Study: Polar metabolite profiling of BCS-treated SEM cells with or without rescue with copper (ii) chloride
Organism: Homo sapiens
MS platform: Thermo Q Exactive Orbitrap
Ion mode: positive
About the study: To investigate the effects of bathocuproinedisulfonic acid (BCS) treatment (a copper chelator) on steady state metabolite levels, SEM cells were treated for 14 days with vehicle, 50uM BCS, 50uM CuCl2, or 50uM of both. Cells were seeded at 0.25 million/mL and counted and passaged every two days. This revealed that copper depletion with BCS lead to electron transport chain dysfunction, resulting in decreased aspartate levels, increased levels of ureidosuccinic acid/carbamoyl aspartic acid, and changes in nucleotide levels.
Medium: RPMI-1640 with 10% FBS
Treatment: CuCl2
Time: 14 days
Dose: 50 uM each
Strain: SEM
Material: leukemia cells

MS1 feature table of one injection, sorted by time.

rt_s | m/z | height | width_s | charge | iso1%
1126 | 290.268 | 9.2e4 | 78 | - | -
1126 | 279.093 | 8.5e4 | 27 | - | -
1127 | 72.081 | 3.5e5 | 27 | - | -
1127 | 206.943 | 1.5e5 | 16 | - | -
1127 | 117.091 | 1.3e5 | 76 | - | -
1127 | 128.972 | 1.2e5 | 9 | - | -
1127 | 218.949 | 1.2e5 | 24 | - | -
1127 | 190.199 | 1.1e5 | 79 | - | -
1127 | 127.112 | 7.0e4 | 75 | - | -
1129 | 304.247 | 2.2e5 | 485 | - | -
1129 | 136.112 | 1.4e5 | 79 | - | -
1129 | 308.885 | 1.4e5 | 13 | - | -
1129 | 162.929 | 1.1e5 | 12 | - | -
1129 | 241.154 | 1.0e5 | 7 | - | -
1129 | 434.333 | 8.8e4 | 75 | - | -
1129 | 80.049 | 8.5e4 | 76 | - | -
1129 | 142.086 | 8.1e4 | 73 | - | -
1129 | 415.008 | 8.0e4 | 73 | - | -
1129 | 223.096 | 6.5e4 | 76 | - | -
1130 | 128.949 | 8.4e5 | 7 | - | -
1130 | 153.091 | 1.2e5 | 81 | - | -
1130 | 175.180 | 8.9e4 | 75 | - | -
1130 | 98.984 | 7.9e4 | 73 | - | -
1132 | 140.971 | 6.4e5 | 47 | - | -
1132 | 149.117 | 1.5e5 | 82 | - | -
1132 | 268.893 | 1.3e5 | 19 | - | -
1132 | 113.060 | 6.9e4 | 70 | - | -
1132 | 123.100 | 6.8e4 | 53 | - | -
1132 | 160.097 | 6.7e4 | 72 | - | -
1133 | 115.095 | 1.0e5 | 75 | - | -
1133 | 191.128 | 8.6e4 | 79 | - | -
1133 | 211.169 | 7.8e4 | 75 | - | -
1133 | 178.159 | 6.9e4 | 18 | - | -
1135 | 132.102 | 7.5e4 | 73 | - | -
1135 | 172.170 | 7.3e4 | 75 | - | -
1136 | 502.812 | 2.0e5 | 11 | - | -
1136 | 630.780 | 1.1e5 | 8 | - | -
1136 | 287.221 | 1.0e5 | 81 | - | -
1136 | 608.801 | 1.0e5 | 11 | - | -
1136 | 252.997 | 1.0e5 | 73 | - | -
1136 | 84.911 | 9.7e4 | 15 | - | -
1136 | 608.776 | 9.4e4 | 8 | - | -
1136 | 648.817 | 8.2e4 | 8 | - | -
1136 | 674.741 | 8.2e4 | 8 | - | -
1136 | 922.746 | 7.8e4 | 8 | - | -
1136 | 128.107 | 6.9e4 | 67 | - | -
1138 | 356.855 | 6.7e5 | 11 | - | -
1138 | 396.846 | 5.4e5 | 11 | - | -
1138 | 462.819 | 3.7e5 | 11 | - | -
1138 | 334.873 | 2.4e5 | 11 | - | -
1138 | 568.781 | 2.0e5 | 9 | - | -
1138 | 418.855 | 1.7e5 | 11 | - | -
1138 | 268.902 | 1.5e5 | 11 | - | -
1138 | 224.912 | 1.5e5 | 12 | - | -
1138 | 312.891 | 1.3e5 | 11 | - | -
1138 | 252.890 | 1.3e5 | 12 | - | -
1138 | 670.800 | 1.3e5 | 8 | - | -
1138 | 524.820 | 1.1e5 | 8 | - | -
1138 | 502.838 | 1.1e5 | 8 | - | -
1138 | 714.762 | 1.0e5 | 8 | - | -
1138 | 129.102 | 9.1e4 | 76 | - | -
1138 | 480.855 | 8.6e4 | 9 | - | -
1138 | 586.819 | 8.2e4 | 6 | - | -
1138 | 652.764 | 7.9e4 | 9 | - | -
1138 | 732.799 | 7.7e4 | 6 | - | -
1138 | 546.803 | 7.0e4 | 8 | - | -
1138 | 330.876 | 6.8e4 | 8 | - | -
1139 | 584.756 | 1.3e5 | 6 | - | -
1139 | 440.837 | 1.2e5 | 11 | - | -
1139 | 292.882 | 8.7e4 | 9 | - | -
1139 | 186.918 | 8.7e4 | 9 | - | -
1139 | 228.909 | 8.2e4 | 11 | - | -
1139 | 91.054 | 6.8e4 | 75 | - | -
1139 | 686.769 | 6.5e4 | 8 | - | -
1141 | 306.857 | 8.4e5 | 9 | - | -
1141 | 372.828 | 4.8e5 | 8 | - | -
1141 | 412.821 | 3.7e5 | 8 | - | -
1141 | 478.793 | 2.6e5 | 8 | - | -
1141 | 350.847 | 1.6e5 | 8 | - | -
1141 | 308.855 | 1.1e5 | 9 | - | -
1141 | 600.731 | 1.0e5 | 6 | - | -
1141 | 456.811 | 8.9e4 | 8 | - | -
1142 | 388.802 | 3.1e5 | 9 | - | -
1142 | 428.794 | 2.2e5 | 8 | - | -
1142 | 494.767 | 2.1e5 | 6 | - | -
1142 | 268.863 | 1.6e5 | 11 | - | -
1142 | 129.139 | 1.6e5 | 82 | - | -
1142 | 80.954 | 1.5e5 | 20 | - | -
1142 | 196.938 | 9.8e4 | 12 | - | -
1142 | 512.804 | 7.2e4 | 6 | - | -
1142 | 328.865 | 6.3e4 | 8 | - | -
1144 | 200.894 | 7.8e5 | 12 | - | -
1144 | 322.831 | 6.2e5 | 11 | - | -
1144 | 510.741 | 1.8e5 | 8 | - | -
1144 | 366.820 | 1.4e5 | 9 | - | -
1144 | 202.892 | 1.0e5 | 12 | - | -
1144 | 466.777 | 9.3e4 | 9 | - | -
1144 | 488.760 | 8.4e4 | 8 | - | -
1144 | 390.800 | 6.3e4 | 6 | - | -
1145 | 444.769 | 1.8e5 | 8 | - | -
1145 | 324.829 | 1.3e5 | 9 | - | -
1145 | 526.716 | 1.2e5 | 8 | - | -
1145 | 156.945 | 1.0e5 | 32 | - | -
1145 | 344.838 | 9.0e4 | 12 | - | -
1145 | 170.118 | 8.2e4 | 70 | - | -
1145 | 406.774 | 7.6e4 | 9 | - | -
1145 | 528.778 | 7.1e4 | 9 | - | -
1145 | 238.891 | 7.1e4 | 34 | - | -
1145 | 109.101 | 6.7e4 | 70 | - | -
1145 | 212.912 | 6.5e4 | 35 | - | -
1145 | 428.819 | 6.1e4 | 6 | - | -
1145 | 590.777 | 6.1e4 | 11 | - | -
1147 | 338.804 | 4.9e5 | 20 | - | -
1147 | 404.776 | 2.5e5 | 11 | - | -
1147 | 284.837 | 2.3e5 | 15 | - | -
1147 | 382.794 | 1.9e5 | 17 | - | -
1147 | 542.690 | 1.2e5 | 11 | - | -
1147 | 460.743 | 1.2e5 | 11 | - | -
1147 | 504.734 | 9.2e4 | 9 | - | -
1147 | 444.795 | 8.8e4 | 18 | - | -
1147 | 628.730 | 8.5e4 | 8 | - | -
1147 | 160.894 | 8.2e4 | 12 | - | -
1147 | 666.687 | 7.3e4 | 9 | - | -
1147 | 728.686 | 7.2e4 | 11 | - | -
1147 | 384.792 | 7.0e4 | 27 | - | -
1147 | 160.907 | 6.5e4 | 9 | - | -
1148 | 340.802 | 1.6e5 | 14 | - | -
1148 | 606.752 | 9.3e4 | 29 | - | -
1148 | 176.866 | 8.3e4 | 14 | - | -
1148 | 422.748 | 7.8e4 | 18 | - | -
1148 | 766.638 | 7.0e4 | 11 | - | -
1148 | 566.731 | 6.7e4 | 6 | - | -
1150 | 420.750 | 2.5e5 | 32 | - | -
1150 | 260.857 | 2.1e5 | 21 | - | -
1150 | 218.866 | 1.8e5 | 21 | - | -
1150 | 644.704 | 1.2e5 | 23 | - | -
1150 | 482.751 | 1.2e5 | 20 | - | -
1150 | 476.717 | 1.1e5 | 30 | - | -
1150 | 582.705 | 1.1e5 | 12 | - | -
1150 | 558.661 | 1.0e5 | 26 | - | -
1150 | 520.708 | 1.0e5 | 29 | - | -
1150 | 544.753 | 9.4e4 | 32 | - | -
1150 | 682.657 | 9.1e4 | 27 | - | -
1150 | 160.895 | 7.8e4 | 24 | - | -
1150 | 620.659 | 7.5e4 | 26 | - | -
1150 | 500.723 | 6.3e4 | 23 | - | -
1151 | 216.868 | 7.7e5 | 21 | - | -
1151 | 460.769 | 1.6e5 | 27 | - | -
1151 | 168.138 | 1.1e5 | 76 | - | -
1151 | 744.661 | 9.3e4 | 27 | - | -
1151 | 400.766 | 9.1e4 | 27 | - | -
1151 | 239.148 | 8.6e4 | 78 | - | -
1153 | 354.779 | 5.3e5 | 26 | - | -
1153 | 360.813 | 1.5e5 | 24 | - | -
1153 | 429.238 | 1.5e5 | 40 | 1 | 29
1153 | 624.720 | 9.2e4 | 20 | - | -
1153 | 452.320 | 8.2e4 | 75 | - | -
1153 | 662.678 | 8.1e4 | 21 | - | -
1153 | 282.146 | 6.9e4 | 40 | - | -
1154 | 232.841 | 4.7e5 | 20 | - | -
1154 | 316.784 | 4.6e5 | 20 | - | -
1154 | 376.786 | 3.0e5 | 20 | - | -
1154 | 180.871 | 2.7e5 | 20 | - | -
1154 | 398.768 | 2.7e5 | 26 | - | -
1154 | 436.724 | 2.2e5 | 27 | - | -
1154 | 356.777 | 2.0e5 | 24 | - | -
1154 | 560.723 | 1.6e5 | 26 | - | -
1154 | 378.784 | 1.2e5 | 17 | - | -
1154 | 254.865 | 1.2e5 | 26 | - | -
1154 | 492.691 | 9.4e4 | 23 | - | -
1154 | 782.613 | 9.3e4 | 26 | - | -
1154 | 762.630 | 9.1e4 | 18 | - | -
1154 | 784.612 | 7.6e4 | 24 | - | -
1154 | 137.096 | 7.6e4 | 70 | - | -
1154 | 228.885 | 6.8e4 | 24 | - | -
1154 | 94.933 | 6.3e4 | 9 | - | -
1154 | 160.133 | 6.2e4 | 70 | - | -
1156 | 276.831 | 4.1e5 | 20 | - | -
1156 | 172.919 | 1.8e5 | 26 | - | -
1156 | 243.980 | 1.7e5 | 32 | - | -
1156 | 372.750 | 1.6e5 | 20 | - | -
1156 | 176.869 | 1.4e5 | 14 | - | -
1156 | 622.722 | 1.4e5 | 27 | - | -
1156 | 638.696 | 1.4e5 | 18 | - | -
1156 | 234.840 | 1.3e5 | 18 | - | -
1156 | 498.725 | 1.2e5 | 27 | - | -
1156 | 278.829 | 1.2e5 | 17 | - | -
1156 | 438.722 | 1.0e5 | 26 | - | -
1156 | 125.096 | 8.7e4 | 79 | - | -
1156 | 421.172 | 8.1e4 | 64 | - | -
1156 | 614.651 | 7.5e4 | 18 | - | -
1156 | 578.696 | 7.4e4 | 18 | - | -
1156 | 462.767 | 6.8e4 | 24 | - | -
1156 | 438.786 | 6.3e4 | 17 | - | -
1157 | 138.919 | 2.4e5 | 24 | - | -
1157 | 476.743 | 1.9e5 | 18 | - | -
1157 | 176.867 | 1.3e5 | 20 | - | -
1157 | 338.830 | 9.5e4 | 18 | - | -
1157 | 416.740 | 9.4e4 | 21 | - | -
1157 | 198.923 | 9.1e4 | 32 | - | -
1157 | 574.635 | 8.6e4 | 20 | - | -
1157 | 678.647 | 7.6e4 | 18 | 1 | 55
1157 | 640.695 | 6.9e4 | 17 | - | -
1157 | 194.877 | 6.6e4 | 29 | - | -
1157 | 457.270 | 6.6e4 | 51 | - | -
1159 | 414.742 | 2.2e5 | 21 | - | -
1159 | 660.679 | 1.8e5 | 23 | - | -
1159 | 676.649 | 1.3e5 | 18 | - | -
1159 | 576.698 | 1.2e5 | 18 | - | -
1159 | 598.681 | 1.2e5 | 21 | - | -
1159 | 452.698 | 1.2e5 | 18 | - | -
1159 | 760.630 | 1.1e5 | 21 | - | -
1159 | 514.699 | 1.1e5 | 17 | - | -
1159 | 478.741 | 8.9e4 | 20 | - | -
1159 | 176.882 | 7.2e4 | 23 | - | -
1159 | 314.146 | 6.8e4 | 76 | - | -
1159 | 776.604 | 6.7e4 | 15 | - | -
1159 | 898.546 | 6.5e4 | 20 | - | -
1159 | 552.657 | 6.3e4 | 15 | - | -
1159 | 600.679 | 6.2e4 | 24 | - | -
1160 | 370.752 | 3.5e5 | 20 | - | -
1160 | 536.683 | 1.1e5 | 23 | - | -
1160 | 798.588 | 9.9e4 | 18 | - | -
1160 | 698.632 | 9.4e4 | 18 | - | -
1162 | 94.932 | 8.7e4 | 15 | - | -
1162 | 562.721 | 6.6e4 | 23 | - | -
1163 | 252.049 | 1.2e5 | 47 | - | -
1163 | 185.117 | 7.1e4 | 67 | - | -
1163 | 800.587 | 6.4e4 | 18 | - | -
1165 | 266.152 | 6.4e4 | 47 | - | -
1167 | 172.133 | 3.8e5 | 84 | - | -
1167 | 113.107 | 1.3e5 | 94 | - | -
1167 | 343.143 | 6.6e4 | 28 | - | -
1168 | 185.154 | 6.3e4 | 70 | - | -
1174 | 144.138 | 1.3e5 | 78 | - | -
1176 | 100.076 | 9.0e4 | 78 | - | -
1176 | 159.113 | 6.7e4 | 73 | - | -
1177 | 322.831 | 2.3e5 | 15 | - | -
1177 | 127.075 | 7.2e4 | 73 | - | -
1177 | 366.820 | 6.1e4 | 15 | - | -
1179 | 237.169 | 8.5e4 | 75 | - | -
1180 | 266.866 | 3.1e5 | 19 | - | -
1180 | 388.803 | 9.6e4 | 14 | - | -
1180 | 234.923 | 6.5e4 | 28 | - | -
1182 | 306.857 | 1.6e5 | 15 | - | -
1182 | 372.828 | 7.1e4 | 14 | - | -
1183 | 184.920 | 1.3e5 | 25 | - | -
1183 | 211.097 | 8.8e4 | 79 | - | -
1183 | 181.122 | 6.9e4 | 76 | - | -
1183 | 290.918 | 6.3e4 | 28 | - | -
1185 | 250.891 | 1.7e5 | 23 | - | -
1185 | 290.884 | 1.1e5 | 22 | - | -
1185 | 312.899 | 1.1e5 | 26 | - | -
1187 | 218.896 | 7.3e4 | 23 | - | -
1187 | 454.813 | 6.1e4 | 23 | - | -
1188 | 390.876 | 1.3e5 | 22 | - | -
1190 | 154.044 | 2.2e5 | 86 | - | -
1190 | 161.165 | 1.9e5 | 85 | - | -
1190 | 174.205 | 1.6e5 | 84 | - | -
1190 | 102.055 | 1.5e5 | 49 | - | -
1190 | 139.018 | 1.4e5 | 42 | - | -
1190 | 87.092 | 1.0e5 | 70 | - | -
1190 | 194.085 | 1.0e5 | 42 | - | -
1190 | 150.128 | 8.5e4 | 73 | - | -
1190 | 130.086 | 7.8e4 | 73 | - | -
1190 | 193.134 | 7.2e4 | 64 | - | -
1190 | 188.129 | 6.7e4 | 70 | - | -
1190 | 87.104 | 6.5e4 | 63 | - | -
1190 | 198.124 | 6.3e4 | 72 | - | -
1190 | 210.100 | 6.2e4 | 26 | - | -
1191 | 141.051 | 1.3e5 | 38 | - | -
1191 | 383.216 | 7.2e4 | 69 | - | -
1193 | 143.040 | 5.0e5 | 52 | 1 | 5
1193 | 378.872 | 9.0e4 | 22 | - | -
1194 | 239.139 | 2.8e5 | 70 | - | -
1194 | 175.119 | 7.0e4 | 19 | - | -
1196 | 169.086 | 9.6e4 | 73 | - | -
1196 | 173.117 | 6.9e4 | 70 | - | -
1197 | 89.107 | 4.4e5 | 35 | - | -
1197 | 234.077 | 3.3e5 | 17 | - | -
1197 | 161.050 | 2.6e5 | 43 | - | -
1197 | 104.071 | 2.4e5 | 38 | - | -
1197 | 119.040 | 2.3e5 | 38 | - | -
1197 | 270.148 | 1.9e5 | 19 | - | -
1197 | 174.001 | 1.7e5 | 28 | - | -
1197 | 234.918 | 1.2e5 | 17 | - | -
1197 | 165.088 | 1.1e5 | 23 | - | -
1197 | 438.838 | 9.4e4 | 20 | - | -
1197 | 168.946 | 9.4e4 | 19 | - | -
1197 | 449.336 | 8.7e4 | 19 | - | -
1197 | 309.226 | 8.0e4 | 78 | - | -
1197 | 202.922 | 7.4e4 | 15 | - | -
1197 | 140.972 | 6.5e4 | 22 | - | -
1197 | 171.102 | 6.3e4 | 8 | - | -
1197 | 237.196 | 6.3e4 | 70 | - | -
1199 | 244.190 | 1.8e5 | 75 | - | -
1199 | 164.067 | 1.3e5 | 40 | - | -
1199 | 273.960 | 8.6e4 | 19 | - | -
1199 | 352.920 | 6.9e4 | 14 | - | -
1701 | 1089.670 | 7.1e4 | 16 | - | -
1709 | 1061.644 | 1.2e5 | 33 | 1 | 46
1709 | 1043.612 | 7.8e4 | 26 | - | -
1711 | 1060.641 | 1.5e5 | 36 | - | -
1711 | 1044.615 | 6.6e4 | 30 | 1 | 56
